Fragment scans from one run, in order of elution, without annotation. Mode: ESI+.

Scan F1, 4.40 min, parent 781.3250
{"mz": [79.0562,99.0718,119.0931,121.0629,129.0720,130.0786,131.0831,155.9805,157.1029,165.0739,170.1118,181.1040,217.1254,231.1729,263.1685,276.1895,279.1727,280.1915,299.1372,339.1888,360.1989,381.1287,443.0552,481.2182,482.2431,499.9946,532.7042,588.1556,605.3497,693.9797,696.4207,720.0826,721.2820,729.0856,736.0595,781.3215],
 "intensity": [48,42,44,69,75,94,46,54,72,94,44,42,44,62,48,44,112,59,67,57,46,56,45,77,72,46,51,54,57,73,47,44,48,49,56,999]}

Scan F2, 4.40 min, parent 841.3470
{"mz": [79.0545,80.0580,81.0720,107.0487,117.0707,125.0675,131.0859,145.0965,149.1018,157.1035,165.9298,183.1129,190.0817,195.1192,219.1161,245.1411,279.1794,280.1700,283.1511,308.9842,339.1992,361.1917,392.9839,400.2454,481.2217,493.5937,505.2859,601.2656,602.2421,661.2787,662.2809,721.3063,774.4462,781.3260,782.3253,841.3480],
 "intensity": [45,52,92,58,80,57,134,91,47,97,45,63,85,47,84,49,126,52,61,48,99,53,47,77,45,47,57,68,65,58,83,59,58,66,165,999]}

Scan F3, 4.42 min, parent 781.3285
{"mz": [83.0157,91.0542,93.0669,95.0497,97.1000,119.0867,120.0594,161.0961,166.0751,169.1002,170.1129,170.9998,195.1163,197.1199,201.0235,204.0989,208.1027,261.1677,279.1750,291.2108,320.1386,339.1965,340.2048,341.1219,380.0258,393.2288,395.2336,409.2355,481.2194,518.3340,541.2416,693.9987,721.3062,737.0624,778.4718,781.3264],
 "intensity": [88,100,111,80,66,111,69,130,146,125,75,72,116,66,83,83,66,111,175,85,69,117,81,102,102,80,70,72,150,72,146,190,81,77,83,999]}

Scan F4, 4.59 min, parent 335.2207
{"mz": [79.0565,81.0711,85.0650,105.0316,109.1048,113.9623,117.0652,120.0823,127.0723,145.0458,149.0618,150.0605,151.1105,154.0777,162.0997,165.1005,169.1276,179.1089,183.1021,192.1426,195.1039,198.1121,202.0979,204.0031,238.1172,249.1046,251.1243,275.1286,291.0763,291.2488,299.1246,317.2154,317.2830,318.2816,333.2064,335.2216],
 "intensity": [34,12,14,17,12,16,11,16,12,11,41,41,12,14,22,12,14,13,17,13,30,13,14,14,12,15,11,16,19,14,16,26,12,21,47,999]}

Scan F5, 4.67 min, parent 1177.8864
{"mz": [135.1168,147.1179,175.1516,247.1680,275.2010,321.2620,357.2799,358.2873,375.2879,376.2928,393.3020,785.5968,786.5931],
 "intensity": [41,56,48,55,46,50,999,192,194,116,47,183,162]}

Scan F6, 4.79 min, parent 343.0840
{"mz": [77.0387,105.0336,106.0360,149.0610,150.0645,267.0151,269.0072,283.0274,285.0277,287.0244],
 "intensity": [67,999,73,582,52,61,41,170,127,60]}

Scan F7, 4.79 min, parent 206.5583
{"mz": [105.0334,106.0399,117.0020,160.9932,179.0011,195.0483,197.0100,204.0545],
 "intensity": [999,43,59,117,127,86,63,62]}

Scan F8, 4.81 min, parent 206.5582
{"mz": [77.9403,84.9577,91.0595,94.8766,95.0479,100.9947,101.9922,105.0343,106.0383,106.8857,107.0409,108.0408,111.0117,119.0498,135.9727,148.0512,148.9696,149.0058,150.9911,154.9793,160.9925,162.9957,165.9967,179.0065,180.0047,181.0036,184.0030,189.0443,195.0569,197.0156,204.9688],
 "intensity": [63,49,87,43,123,76,76,999,211,41,56,60,67,61,83,79,61,50,79,101,144,60,72,261,45,69,45,41,87,188,41]}

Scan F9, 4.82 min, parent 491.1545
{"mz": [105.0343,144.1011,149.0612,160.9908,179.0050,197.0102,215.0242,267.0590,334.0976],
 "intensity": [228,42,209,75,81,43,42,49,999]}

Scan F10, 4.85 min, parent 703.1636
{"mz": [79.0534,117.0613,133.0991,135.0828,144.0969,149.0617,154.0915,157.0901,158.9334,160.9928,161.9960,179.0038,197.0124,198.0168,198.9156,199.1581,201.0165,215.0236,225.0759,233.0338,239.9917,245.0749,285.0714,337.1126,373.1109,373.1958,389.0374,389.8875,393.2701,407.0610,408.0614,409.0590,447.2088,484.7323,598.2417,700.4144],
 "intensity": [62,66,66,60,69,219,69,62,62,157,74,196,156,65,69,68,59,66,62,74,63,59,72,147,63,81,116,60,88,999,296,153,68,59,57,75]}

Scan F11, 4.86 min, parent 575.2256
{"mz": [77.0334,105.0320,109.1040,119.0882,153.0262,162.1036,197.0182,214.0870,227.1313,241.9944,243.1811,259.0985,261.1124,262.1127,337.1062,338.1116,351.2011,513.7640,529.3887],
 "intensity": [45,75,76,43,41,43,121,41,69,41,44,46,553,101,999,271,60,43,48]}

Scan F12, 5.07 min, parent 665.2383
{"mz": [80.0538,89.0578,107.0834,124.0803,133.0862,135.0400,138.9726,163.1140,166.0920,180.0600,195.0800,197.0125,233.0787,246.9074,290.0311,335.2191,337.1034,338.1075,339.1052,339.2025,351.1231,352.1203,353.1239,365.1432,407.0594,408.0756,435.1585,442.3360,501.3697,502.2976,526.3516,534.6072,570.7408,619.2763,648.8616,662.3862],
 "intensity": [46,155,78,59,120,55,51,74,114,49,61,42,65,42,55,61,713,55,42,47,999,183,47,50,82,42,44,49,44,44,51,46,44,46,43,55]}

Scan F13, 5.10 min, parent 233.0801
{"mz": [82.9572,95.0837,102.0250,119.0151,119.0493,131.0022,141.9897,149.9476,153.1333,164.9666,173.0018,189.0244,189.0425,193.0010,197.0214,214.1208,215.0195,229.0318,233.0824],
 "intensity": [94,86,91,70,94,96,68,81,62,96,73,60,112,68,109,83,125,94,999]}

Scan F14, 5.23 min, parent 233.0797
{"mz": [119.0825,125.9617,125.9887,149.0478,152.1409,155.0665,157.0522,158.0889,163.0284,167.9579,178.1308,182.9134,188.0785,192.9835,207.1835,233.0815],
 "intensity": [70,22,66,42,32,56,61,63,139,58,49,27,61,37,44,999]}

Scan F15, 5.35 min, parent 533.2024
{"mz": [105.0340,107.0846,163.0764,215.0242,240.0671,293.1734,362.1308,363.1322,363.1782,446.0384,451.4882,503.1413,531.3607],
 "intensity": [563,46,255,154,46,50,999,173,58,40,43,84,99]}

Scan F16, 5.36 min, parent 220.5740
{"mz": [79.0551,84.9578,105.0335,132.9737,136.9683,137.9274,142.0783,153.0231,156.9795,159.0015,160.9940,161.9969,165.9944,170.9931,179.0035,182.9672,197.0085,207.0525,215.0221,218.0741],
 "intensity": [80,78,999,92,87,73,87,99,85,106,127,61,134,42,163,49,219,68,191,85]}

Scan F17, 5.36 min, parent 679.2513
{"mz": [337.1068,337.2096,338.1112,365.1385,366.1415],
 "intensity": [999,42,207,663,93]}

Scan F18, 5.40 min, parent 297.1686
{"mz": [77.0369,82.0725,99.0785,105.0361,116.9993,149.0200,149.0633,152.9858,160.9900,163.0302,177.1383,184.1821,185.9846,186.1329,191.0602,192.9661,197.0124,199.0976,211.0439,212.9976,215.0224,221.1891,239.2492,243.0626,249.0434,254.1287,257.2022,259.1801,259.2087,261.2240,269.2007,277.2094,279.2672,294.0320,295.0930,297.1688],
 "intensity": [28,53,31,48,100,35,31,27,107,34,31,28,41,38,28,51,44,26,35,38,26,25,31,34,38,42,27,34,28,71,28,29,46,46,30,999]}

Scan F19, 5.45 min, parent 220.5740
{"mz": [77.0375,83.0852,89.0310,91.0535,95.0490,105.0332,106.0365,131.0890,132.9735,135.9649,145.9928,148.9771,149.9890,150.9865,151.8656,153.9722,153.9929,154.9960,156.9649,160.9898,165.0393,166.9938,170.0141,170.9917,179.0034,184.0013,190.0492,191.0129,197.0129,200.9819,215.0255,219.0442],
 "intensity": [139,46,49,53,40,999,95,65,79,62,65,62,69,73,70,53,52,46,43,224,52,44,49,40,240,43,44,49,85,44,251,60]}

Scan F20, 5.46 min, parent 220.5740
{"mz": [77.0387,105.0337,106.0373,150.9843,160.9893,164.9915,179.0025,194.9769,197.0142,212.9861,215.0243],
 "intensity": [148,999,105,50,100,45,146,44,188,41,213]}

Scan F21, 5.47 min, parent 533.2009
{"mz": [105.0337,160.9921,163.0758,164.0788,179.0018,197.0134,215.0224,301.1104,362.1281,363.1316,503.1396],
 "intensity": [539,120,275,46,108,103,64,174,999,131,129]}

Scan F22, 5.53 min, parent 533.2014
{"mz": [105.0337,160.9918,163.0762,179.0022,197.0135,215.0229,301.1093,362.1281,363.1330,399.1132,503.1380,504.1406],
 "intensity": [384,81,303,96,86,50,142,999,86,56,118,41]}

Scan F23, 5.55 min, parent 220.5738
{"mz": [77.0388,105.0334,106.0391,160.9939,163.0772,179.0002,197.0133,209.0662,215.0220],
 "intensity": [125,999,82,107,102,87,140,45,138]}

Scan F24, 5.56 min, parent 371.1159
{"mz": [77.0384,105.0336,106.0364,163.0761,164.0803],
 "intensity": [76,999,90,492,84]}

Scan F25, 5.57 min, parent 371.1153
{"mz": [77.0379,105.0335,106.0385,163.0764,164.0817],
 "intensity": [61,999,74,529,53]}

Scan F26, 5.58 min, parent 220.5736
{"mz": [77.0383,81.0734,95.0496,99.0838,105.0348,107.0891,110.9538,112.9893,115.9797,126.9897,129.0318,129.9941,131.0689,132.9698,139.0398,153.9957,154.9945,160.9923,163.0731,163.9918,171.0164,171.1308,172.9873,179.0007,180.0051,182.9701,197.0143,209.0646,215.0218],
 "intensity": [184,45,43,56,999,64,48,58,42,57,50,42,40,43,40,45,44,252,63,43,49,48,42,162,42,80,262,61,203]}

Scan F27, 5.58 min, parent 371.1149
{"mz": [77.0332,95.0501,105.0339,106.0361,163.0775,194.0249,277.0436,293.0388,295.0562,296.0396,343.0302],
 "intensity": [48,74,999,90,809,63,49,40,70,51,48]}

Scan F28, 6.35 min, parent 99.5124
{"mz": [78.9981,88.0044,89.0039,90.9459,97.0093,97.0337,98.0076],
 "intensity": [98,148,238,129,999,160,180]}

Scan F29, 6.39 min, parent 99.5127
{"mz": [77.9335,78.9978,84.9439,87.0062,88.0040,88.9692,89.0009,96.0106,97.0103,98.0107],
 "intensity": [58,77,50,155,804,42,72,215,999,191]}

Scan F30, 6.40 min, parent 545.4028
{"mz": [86.0949,95.0835,109.1041,115.9607,118.0862,119.0880,134.9589,167.0160,177.1129,191.1078,193.0950,199.1242,209.1151,223.0204,225.9305,226.0746,239.0808,240.9840,250.9104,259.1154,276.1466,283.1833,326.3766,327.1814,345.2586,377.2645,378.2627,404.4907,411.1975,425.8531,441.3222,484.1958,525.4590,543.2948,543.3912,545.4030],
 "intensity": [14,14,16,24,14,21,14,14,14,16,14,18,14,20,16,13,14,13,16,16,17,14,14,16,15,17,13,24,15,14,14,16,18,22,17,999]}

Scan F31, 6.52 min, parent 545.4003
{"mz": [89.0584,97.1050,102.0678,125.0228,135.1225,147.0334,149.0987,160.9944,173.0327,173.0789,184.9906,187.1529,195.0989,223.0929,233.0821,247.0734,261.1135,261.9599,263.8492,267.0140,282.2715,309.1885,317.1801,328.1770,333.0660,335.1918,336.1972,362.7601,399.2513,434.1968,473.2293,508.0136,542.5095,543.2265,543.4938,545.4056],
 "intensity": [39,32,25,29,28,25,25,25,30,33,26,35,31,24,29,26,45,33,32,24,26,29,63,51,25,142,25,29,25,26,32,26,57,31,57,999]}

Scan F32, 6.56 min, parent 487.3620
{"mz": [81.0684,105.0718,110.0604,144.0807,145.0987,149.1276,161.0023,165.9467,174.0062,184.9736,207.1010,213.1764,215.1787,217.0713,221.1301,251.0000,251.2348,255.2151,257.0651,261.1100,275.9615,287.1939,295.1529,297.1306,310.2708,313.2816,323.8911,352.2546,424.1529,430.1824,441.3632,450.3406,485.1160,485.2453,485.3166,487.3654],
 "intensity": [30,31,35,56,31,31,33,30,26,26,54,36,26,29,43,30,33,27,24,26,35,32,33,27,33,26,25,30,28,25,26,35,219,77,38,999]}

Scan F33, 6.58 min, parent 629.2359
{"mz": [89.0608,103.0734,105.0347,105.0743,115.0561,115.0749,123.0769,124.0859,127.1466,133.0863,134.0905,138.8835,147.1190,156.8921,166.0726,174.9754,177.1147,178.0242,178.1155,189.0155,237.0039,261.1129,262.1108,314.0873,327.1993,371.0966,371.2482,416.2579,424.1456,431.2668,467.8653,579.3889,586.0339,626.3983,627.6979,629.2359],
 "intensity": [59,57,96,75,64,99,71,56,51,247,50,51,53,61,68,53,113,50,67,50,57,325,81,70,54,56,81,99,61,64,65,59,51,53,61,999]}

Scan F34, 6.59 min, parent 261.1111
{"mz": [95.0869,109.0979,116.9734,117.0845,130.9863,132.9955,153.1188,174.9382,177.0993,193.0411,196.9762,205.0166,208.8790,217.1562,217.8845,226.1631,237.8936,240.1597,261.1149],
 "intensity": [72,96,98,68,56,75,42,65,105,79,63,42,61,35,91,84,79,82,999]}

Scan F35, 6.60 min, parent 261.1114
{"mz": [84.0587,93.0683,99.0841,113.9991,137.1315,161.1308,167.0282,202.0176,202.9998,206.9872,220.8675,230.8946,238.0016,243.8972,257.9886,259.2750,261.1126],
 "intensity": [72,72,117,80,56,63,65,46,63,59,72,59,54,65,106,28,999]}

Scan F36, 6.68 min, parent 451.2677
{"mz": [84.0813,85.1011,97.0651,123.0448,127.0745,131.0841,133.1084,143.0953,159.9836,185.1389,187.1143,195.1077,209.8940,214.8969,217.9996,221.1168,229.0713,234.1176,235.0225,239.0644,239.1503,268.9646,271.2170,278.2198,298.2581,323.1477,335.3484,363.0247,391.2453,393.1927,395.2082,403.3116,420.7132,449.2997,449.3845,451.2686],
 "intensity": [20,20,25,31,22,22,22,28,22,31,30,26,39,29,26,21,24,24,22,26,23,20,27,26,24,21,25,33,22,23,22,33,21,30,52,999]}

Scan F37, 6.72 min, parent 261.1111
{"mz": [85.1028,95.0861,100.0826,131.0018,133.8683,176.9688,192.8739,237.9025,238.0067,243.8833,245.0826,247.0310,261.1082],
 "intensity": [133,110,105,88,85,80,50,70,108,78,90,95,999]}

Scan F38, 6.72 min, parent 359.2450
{"mz": [85.1034,91.0538,99.1181,108.0450,118.9622,124.1257,130.9822,131.0003,135.1195,143.0012,144.9995,146.9766,151.1512,151.9674,163.0747,166.9871,169.0319,172.9928,189.0037,191.0016,191.0253,201.8585,208.9905,215.0014,224.0137,231.0375,237.0336,239.2204,239.2410,241.0230,248.1177,257.0908,268.8279,310.1714,313.2709,314.1326],
 "intensity": [702,692,670,406,450,582,461,483,549,626,417,384,582,428,450,439,549,746,450,505,428,384,384,505,560,406,428,582,648,999,417,505,439,395,505,395]}

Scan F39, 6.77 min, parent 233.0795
{"mz": [85.1006,89.9385,95.0872,99.1158,113.9694,115.9626,127.9725,128.0636,129.9609,131.9793,134.9553,137.1333,139.9761,141.9795,142.9565,145.9573,146.9620,151.9469,158.9808,159.9919,163.9866,164.9657,164.9846,166.9860,167.9902,173.9872,175.9850,182.9907,185.9879,188.0025,190.0016,191.0006,208.0163,212.1474,221.2290,233.0794],
 "intensity": [87,109,308,65,82,71,122,76,60,60,60,87,60,79,82,95,82,87,283,76,82,68,166,185,109,93,212,93,63,297,871,136,90,63,106,999]}

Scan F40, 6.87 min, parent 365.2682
{"mz": [83.0109,95.0872,106.0716,108.0143,109.0637,148.9680,159.0104,170.9693,174.9064,176.9855,178.9624,193.0098,196.0793,202.9951,206.0381,210.0463,212.0275,231.0514,252.1363,257.0772,275.0935,287.2430,300.9053,303.0678,305.2529,321.2625,337.2113,344.2353,345.1582,363.2157,363.2512,365.2718],
 "intensity": [71,48,59,31,86,48,69,73,42,63,50,75,69,52,73,33,73,65,81,42,31,65,46,65,132,61,337,29,61,29,21,999]}

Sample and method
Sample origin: Homo sapiens
MS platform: maXis
Clinical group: rotavirus vaccine non-responder
Recent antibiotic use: Never
Material: stool
Extract: ethanol extraction
Study: CMI - UVA Fecal Metabolomics 10.11.2018
